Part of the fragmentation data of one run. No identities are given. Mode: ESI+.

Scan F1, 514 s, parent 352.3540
abundant [>30%]: 350.343 336.219 308.325 269.224 261.208 236.207 210.187 197.195 156.142 141.130 88.111
less abundant [5-30%]: 350.311 191.177 100.986

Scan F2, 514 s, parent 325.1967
abundant [>30%]: 325.195
less abundant [5-30%]: 323.330
low abundance [<5%]: 307.263 261.009 256.247 254.256 253.727 199.172 181.128 172.137 155.003 143.098 123.052 98.987

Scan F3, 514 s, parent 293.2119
abundant [>30%]: 291.279 277.248 277.216 275.199 224.141 179.142 175.152 173.130 165.125 161.079 151.114 133.098 121.096
less abundant [5-30%]: 177.127 95.044

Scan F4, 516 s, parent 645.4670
abundant [>30%]: 645.464
less abundant [5-30%]: 643.534 643.466 628.389 627.466 573.391 433.320 393.293 389.221 355.239 353.285 351.227 333.203 275.199 265.270 233.108 218.052 173.128

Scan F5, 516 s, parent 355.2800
abundant [>30%]: 355.278 353.353
less abundant [5-30%]: 353.275 338.233 308.209 296.266 279.233 233.225 226.143 200.159 101.074 100.075 100.055 100.038

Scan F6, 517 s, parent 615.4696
abundant [>30%]: 613.459 613.413 339.290 321.246 319.225 261.223
less abundant [5-30%]: 476.377 460.303 333.222 290.262 283.190 277.217 247.208 227.135 223.114 213.111 119.091 107.085

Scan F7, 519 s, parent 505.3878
abundant [>30%]: 505.386 503.371 417.325
less abundant [5-30%]: 485.311 335.248 324.119 272.186 253.191 252.184 251.241 250.152 244.169 225.199 223.171 222.203 208.094 185.151 157.134

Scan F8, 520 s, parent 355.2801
abundant [>30%]: 355.279
less abundant [5-30%]: 353.371 353.340 353.282 339.222 311.212 284.294 228.153
low abundance [<5%]: 317.371 116.108

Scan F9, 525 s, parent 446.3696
abundant [>30%]: 427.362 427.292 217.121 177.094 175.078 165.092 139.077 123.085
less abundant [5-30%]: 444.356 428.387 428.342 382.193 263.249 235.170 206.125 195.114 181.076 177.121

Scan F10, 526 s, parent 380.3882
abundant [>30%]: 380.385
less abundant [5-30%]: 296.292 226.223 211.146 209.053 159.115 98.986 98.044 91.050
low abundance [<5%]: 378.331 375.210 325.288 324.338 310.309 252.227 216.752 182.128 172.166

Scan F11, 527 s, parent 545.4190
abundant [>30%]: 545.421
less abundant [5-30%]: 543.409 543.383 542.431 433.376 364.295 324.291 320.266 320.226 277.227 267.166 265.183 262.176 258.145 228.237 190.124 183.147 117.087

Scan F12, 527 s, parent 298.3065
abundant [>30%]: 281.298 280.297 261.219 224.233 211.202 183.138 139.106 86.102
less abundant [5-30%]: 280.238 212.208 211.138 166.116 147.106 123.122 121.079 109.100 97.097 95.086

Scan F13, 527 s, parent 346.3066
abundant [>30%]: 346.309 328.301 225.212 120.073 91.054
less abundant [5-30%]: 329.299 226.223 201.115 177.129 164.077 164.047 121.076 106.065 105.070 103.056 103.040 92.064 92.044

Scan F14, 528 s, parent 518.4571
abundant [>30%]: 516.438 434.280 421.399 420.387 420.349 402.365 402.316 293.249 259.044 239.094 234.118 233.109 216.123 163.120
less abundant [5-30%]: 498.333 418.348 403.363 227.161

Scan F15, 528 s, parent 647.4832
abundant [>30%]: 645.538 645.454 629.470 519.371 365.223 339.296 337.102 314.276 279.163 151.112
less abundant [5-30%]: 644.535 632.512 339.216 335.207 207.104 207.081 185.075 167.087

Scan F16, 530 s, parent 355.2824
abundant [>30%]: 353.331 353.271 337.212 335.224 318.182 298.301 274.101 241.223 222.012 143.113 109.100 99.068 93.069
less abundant [5-30%]: 326.171 284.287

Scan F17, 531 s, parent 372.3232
abundant [>30%]: 370.703 355.340 260.182 251.252 247.186 229.146 149.046 105.031
less abundant [5-30%]: 259.203 232.156 105.074

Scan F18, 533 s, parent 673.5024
abundant [>30%]: 673.498
less abundant [5-30%]: 671.539 671.474 525.240 466.359 391.253 378.234 371.240 336.220 335.219 321.245 263.197 258.148 251.188 238.161 234.224 233.072 166.146

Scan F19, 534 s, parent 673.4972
abundant [>30%]: 673.494
less abundant [5-30%]: 671.477 670.444 653.411 393.318 391.242 341.312 339.265 337.238 336.220 335.217 313.282 294.223 283.255 261.137 251.117 234.082 167.097

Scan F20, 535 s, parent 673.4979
abundant [>30%]: 673.502
less abundant [5-30%]: 671.481 335.218 195.122
low abundance [<5%]: 418.318 391.228 391.201 387.311 357.271 351.227 325.268 299.257 279.143 276.278 263.169 228.121 213.098 195.079

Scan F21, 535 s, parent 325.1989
abundant [>30%]: 325.198
less abundant [5-30%]: 306.311 291.203 279.234 268.254 250.237 233.209 211.987 198.187 182.185 164.082 121.065 112.117 102.094 87.089
low abundance [<5%]: 307.283 277.081 183.192

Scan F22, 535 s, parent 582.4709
abundant [>30%]: 582.473
less abundant [5-30%]: 580.449 579.427 565.451 564.498 564.448 564.327 563.429 562.499 440.334 339.287 302.234 298.262 297.250 288.169 210.190 172.123 159.055

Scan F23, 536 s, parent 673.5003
abundant [>30%]: 673.500
less abundant [5-30%]: 671.474 560.406 339.273 335.222
low abundance [<5%]: 585.559 573.401 545.357 509.345 391.241 363.154 315.127 293.200 279.207 251.109 237.139 180.140 95.086

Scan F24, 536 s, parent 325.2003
abundant [>30%]: 325.201
less abundant [5-30%]: 323.141 310.297 306.292 305.210 291.203 284.309 245.220 209.098 199.182 176.139 173.114 135.110 93.072
low abundance [<5%]: 269.139 196.196 135.080

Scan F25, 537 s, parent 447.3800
abundant [>30%]: 445.362 445.220 427.260 355.264 303.149 291.190 259.032 257.221 252.888 217.116 203.094 182.119 179.071 167.068 163.152 159.113 149.128 139.055

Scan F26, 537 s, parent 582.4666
abundant [>30%]: 582.470 580.492 302.234 298.244 241.194 240.195
less abundant [5-30%]: 580.432 565.412 564.430 387.298 324.270 323.278 298.222 279.236 214.148 212.189 210.183 121.098

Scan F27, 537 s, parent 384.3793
abundant [>30%]: 384.375
less abundant [5-30%]: 382.274 382.235 382.135 367.337 350.347 349.332 325.343 237.025 229.164 199.158 199.137 173.086 170.157 148.069 130.050 122.045 95.085

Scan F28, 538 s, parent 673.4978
abundant [>30%]: 673.503
less abundant [5-30%]: 671.486 671.325 657.532 618.516 615.522 393.313 355.264 327.210 322.256 295.226 293.190 275.172 265.143 247.233 238.107 189.085 125.097

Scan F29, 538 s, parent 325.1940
abundant [>30%]: 323.254 309.257 307.318 306.307 296.308 286.149 268.268 264.252 240.240 211.081 207.196 174.977 137.097 121.091 109.068
less abundant [5-30%]: 306.669

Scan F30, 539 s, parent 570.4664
abundant [>30%]: 570.462 467.373 313.274 229.138 86.096
less abundant [5-30%]: 552.462 468.378 468.333 314.266 313.178 311.190 239.237 230.143 230.090 229.080 212.143 173.115 109.101

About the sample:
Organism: Homo sapiens
Instrument: maXis
Preparation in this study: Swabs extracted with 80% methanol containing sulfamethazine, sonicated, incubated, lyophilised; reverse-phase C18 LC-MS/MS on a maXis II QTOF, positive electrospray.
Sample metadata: method: reverse phase C18, positive ESI, maXis II; clinical group: deceased; treatment: decomposition of donor body outdoors; material: skin swab; extract: 80% methanol
Project: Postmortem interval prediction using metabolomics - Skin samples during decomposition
